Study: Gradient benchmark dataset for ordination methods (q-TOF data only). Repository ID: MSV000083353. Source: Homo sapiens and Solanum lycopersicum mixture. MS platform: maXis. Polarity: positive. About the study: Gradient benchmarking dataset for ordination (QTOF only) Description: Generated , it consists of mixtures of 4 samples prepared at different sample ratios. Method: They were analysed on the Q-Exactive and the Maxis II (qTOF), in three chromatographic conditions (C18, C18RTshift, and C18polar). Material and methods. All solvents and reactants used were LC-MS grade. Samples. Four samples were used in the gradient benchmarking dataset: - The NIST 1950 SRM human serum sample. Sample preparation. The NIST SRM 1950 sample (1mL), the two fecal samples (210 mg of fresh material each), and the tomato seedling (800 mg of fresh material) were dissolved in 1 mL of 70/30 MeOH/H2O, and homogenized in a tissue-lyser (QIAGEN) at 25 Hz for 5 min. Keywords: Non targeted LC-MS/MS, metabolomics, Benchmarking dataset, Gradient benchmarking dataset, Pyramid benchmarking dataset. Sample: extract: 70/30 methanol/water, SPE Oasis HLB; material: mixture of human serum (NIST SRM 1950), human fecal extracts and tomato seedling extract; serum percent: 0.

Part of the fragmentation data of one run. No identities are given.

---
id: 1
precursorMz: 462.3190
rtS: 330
msms:
  95.086: 78
  109.099: 63
  135.115: 75
  137.094: 75
  149.094: 314
  151.074: 130
  165.090: 999
  166.093: 89
  173.094: 56
  177.004: 59
  177.165: 60
  178.165: 60
  180.171: 73
  187.146: 68
  189.130: 114
  191.052: 61
  201.165: 80
  205.125: 159
  217.158: 66
  225.042: 57
  247.161: 55
  290.289: 182
  291.284: 76
  293.292: 59
  308.296: 158
  313.261: 59
  388.207: 65
  459.351: 56

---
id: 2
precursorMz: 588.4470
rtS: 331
msms:
  147.080: 80
  161.099: 54
  161.132: 255
  162.134: 86
  164.112: 64
  173.079: 59
  189.171: 52
  255.212: 244
  273.221: 577
  274.229: 216
  280.189: 106
  299.157: 54
  339.250: 53
  343.257: 52
  383.295: 250
  384.299: 164
  412.326: 357
  413.330: 131
  472.351: 130
  507.295: 60
  510.389: 139
  528.404: 999
  529.408: 293
  530.396: 81
  558.022: 187
  570.419: 99
  571.427: 53
  586.333: 58

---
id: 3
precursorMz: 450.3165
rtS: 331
msms:
  84.081: 65
  107.087: 27
  108.044: 34
  130.087: 54
  149.020: 32
  149.093: 28
  151.070: 37
  155.009: 45
  165.092: 404
  166.098: 88
  177.093: 30
  189.118: 49
  190.964: 37
  255.210: 29
  278.212: 31
  278.284: 999
  279.291: 169
  280.297: 67
  296.293: 363
  298.294: 28
  313.280: 38
  348.322: 115
  376.262: 64
  397.306: 40
  416.312: 29
  432.280: 49
  448.343: 43
  448.374: 31

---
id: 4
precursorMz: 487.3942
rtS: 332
msms:
  95.050: 176
  123.044: 184
  130.061: 202
  137.055: 272
  147.110: 224
  149.101: 351
  153.125: 169
  155.019: 173
  159.115: 171
  165.093: 237
  168.094: 193
  190.094: 173
  195.086: 180
  205.168: 217
  253.195: 213
  287.158: 204
  289.176: 195
  289.215: 255
  309.175: 182
  313.276: 999
  314.281: 239
  342.249: 169
  449.197: 283
  485.326: 994

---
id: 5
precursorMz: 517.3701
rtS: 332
msms:
  109.098: 38
  160.015: 39
  160.040: 35
  162.114: 167
  183.114: 51
  211.141: 35
  218.149: 38
  275.161: 40
  326.280: 38
  351.247: 98
  456.240: 38
  482.256: 36
  496.343: 43
  497.322: 35
  498.339: 60
  499.338: 64
  514.354: 51
  515.333: 999

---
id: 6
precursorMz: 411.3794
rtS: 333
msms:
  84.079: 47
  85.997: 39
  109.101: 63
  110.043: 32
  119.092: 26
  123.114: 38
  149.096: 999
  150.099: 62
  160.091: 59
  163.106: 26
  163.154: 35
  165.087: 27
  174.105: 104
  175.111: 298
  177.093: 31
  189.128: 635
  189.166: 34
  190.131: 111
  191.107: 32
  201.130: 80
  202.126: 28
  203.143: 136
  204.156: 29
  215.141: 46
  217.161: 29
  240.265: 30
  255.209: 33
  396.305: 26

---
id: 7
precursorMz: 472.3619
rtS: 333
msms:
  121.064: 92
  147.117: 68
  151.148: 57
  161.130: 160
  165.090: 514
  187.142: 57
  189.161: 62
  190.963: 70
  195.003: 68
  228.977: 75
  246.989: 79
  255.211: 768
  256.212: 150
  290.938: 67
  308.943: 244
  313.272: 241
  364.972: 71
  365.283: 322
  366.284: 77
  394.309: 326
  395.315: 117
  412.321: 999
  413.323: 267
  433.230: 136
  449.198: 213
  454.329: 124
  467.205: 111
  468.215: 59

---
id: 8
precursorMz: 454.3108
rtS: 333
msms:
  95.085: 15
  98.983: 21
  109.100: 11
  155.010: 31
  173.021: 18
  216.063: 16
  239.237: 31
  257.247: 17
  282.279: 188
  283.283: 37
  313.273: 999
  314.277: 199
  315.280: 19

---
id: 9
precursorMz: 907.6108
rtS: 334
msms:
  142.027: 10
  155.010: 20
  198.054: 16
  216.063: 53
  282.279: 62
  283.282: 14
  313.273: 999
  314.277: 200
  315.280: 24
  393.240: 104
  394.241: 17
  436.282: 266
  437.285: 63
  454.292: 817
  455.296: 191
  456.299: 28

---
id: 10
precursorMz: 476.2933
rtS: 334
msms:
  109.099: 26
  120.966: 70
  146.000: 26
  165.091: 265
  166.095: 26
  176.992: 24
  190.964: 61
  195.003: 163
  228.980: 54
  256.216: 66
  257.249: 33
  270.928: 24
  308.946: 106
  313.273: 581
  314.277: 143
  326.953: 24
  353.267: 55
  364.971: 38
  413.322: 46
  415.223: 124
  416.227: 31
  431.187: 32
  433.233: 999
  434.232: 177
  435.243: 27
  449.194: 95
  450.207: 40
  467.205: 65

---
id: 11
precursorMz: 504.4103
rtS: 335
msms:
  86.096: 26
  103.040: 17
  104.106: 999
  107.087: 16
  114.000: 13
  132.101: 379
  133.108: 20
  170.090: 15
  173.020: 16
  184.069: 24
  195.000: 36
  209.075: 18
  215.088: 40
  222.105: 14
  231.211: 14
  232.108: 39
  241.134: 14
  268.298: 57
  269.036: 22
  313.272: 15
  337.267: 16
  415.226: 16
  485.329: 21
  501.287: 27
  501.355: 369
  502.360: 199

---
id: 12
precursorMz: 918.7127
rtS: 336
msms:
  189.130: 16
  198.053: 32
  216.065: 83
  239.228: 14
  282.277: 61
  283.287: 20
  295.226: 21
  297.206: 116
  298.201: 32
  313.188: 14
  313.273: 999
  314.276: 176
  315.276: 16
  393.235: 76
  394.253: 17
  433.220: 18
  436.281: 173
  437.193: 21
  437.284: 53
  454.195: 16
  454.293: 668
  455.297: 118
  456.293: 35
  476.271: 46
  487.381: 21
  622.035: 19
  644.013: 92
  645.015: 17
